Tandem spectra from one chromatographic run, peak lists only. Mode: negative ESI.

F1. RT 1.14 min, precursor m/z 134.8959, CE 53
x 83.8732, ab 141
x 84.0309, ab 139
x 99.9265, ab 710
x 134.8961, ab 999

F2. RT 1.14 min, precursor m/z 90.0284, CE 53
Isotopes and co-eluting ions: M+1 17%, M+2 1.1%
x 50.2691, ab 284
x 51.6941, ab 267
x 52.4878, ab 253
x 59.4423, ab 366
x 66.1209, ab 295
x 66.1685, ab 292
x 66.2451, ab 292
x 90.0287, ab 999

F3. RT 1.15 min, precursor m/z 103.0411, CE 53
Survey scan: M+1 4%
x 51.6134, ab 912
x 56.1982, ab 999
x 65.5188, ab 827

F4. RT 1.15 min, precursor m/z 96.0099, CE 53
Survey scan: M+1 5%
x 50.0031, ab 759
x 56.4046, ab 239
x 67.5340, ab 253
x 68.0142, ab 999
x 68.6238, ab 247
x 69.0496, ab 263

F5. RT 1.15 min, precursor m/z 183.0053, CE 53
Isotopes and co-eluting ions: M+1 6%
x 72.1471, ab 857
x 80.0420, ab 795
x 80.5408, ab 879
x 84.8371, ab 893
x 90.5367, ab 997
x 99.0543, ab 999
x 112.3807, ab 975

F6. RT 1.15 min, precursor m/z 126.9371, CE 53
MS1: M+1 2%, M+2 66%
x 63.0997, ab 758
x 76.8283, ab 889
x 76.8666, ab 999
x 86.1916, ab 788
x 107.2280, ab 844
x 123.8431, ab 896

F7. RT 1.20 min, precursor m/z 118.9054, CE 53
x 59.9250, ab 637
x 71.6855, ab 761
x 92.4506, ab 999
x 93.7394, ab 947
x 117.3361, ab 873

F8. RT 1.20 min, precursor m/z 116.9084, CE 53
x 52.4233, ab 120
x 72.4346, ab 142
x 73.0297, ab 188
x 75.7894, ab 152
x 99.9269, ab 999

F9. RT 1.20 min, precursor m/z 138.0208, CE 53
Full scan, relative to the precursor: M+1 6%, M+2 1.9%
x 60.0089, ab 82
x 91.9765, ab 107
x 108.0230, ab 614
x 138.0210, ab 999

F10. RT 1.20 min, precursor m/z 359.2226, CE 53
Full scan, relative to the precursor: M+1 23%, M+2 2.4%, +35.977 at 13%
x 82.8830, ab 245
x 91.9735, ab 572
x 167.0168, ab 247
x 287.3233, ab 278
x 359.2234, ab 999

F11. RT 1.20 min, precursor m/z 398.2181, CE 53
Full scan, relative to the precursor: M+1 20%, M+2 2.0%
x 59.6519, ab 507
x 61.9883, ab 619
x 65.2606, ab 536
x 71.1435, ab 464
x 77.9233, ab 546
x 79.5667, ab 447
x 86.4923, ab 475
x 91.9761, ab 999
x 111.7761, ab 507
x 112.2082, ab 527

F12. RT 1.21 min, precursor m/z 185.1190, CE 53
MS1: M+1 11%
x 59.0137, ab 999
x 77.1369, ab 198
x 130.1037, ab 193
x 172.3175, ab 172
x 175.4507, ab 175

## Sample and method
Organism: Rattus norvegicus
MS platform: Thermo Q Exactive Orbitrap
Health: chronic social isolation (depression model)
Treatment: vehicle (saline)
Material: serum
Time: 3 weeks treatment
Sample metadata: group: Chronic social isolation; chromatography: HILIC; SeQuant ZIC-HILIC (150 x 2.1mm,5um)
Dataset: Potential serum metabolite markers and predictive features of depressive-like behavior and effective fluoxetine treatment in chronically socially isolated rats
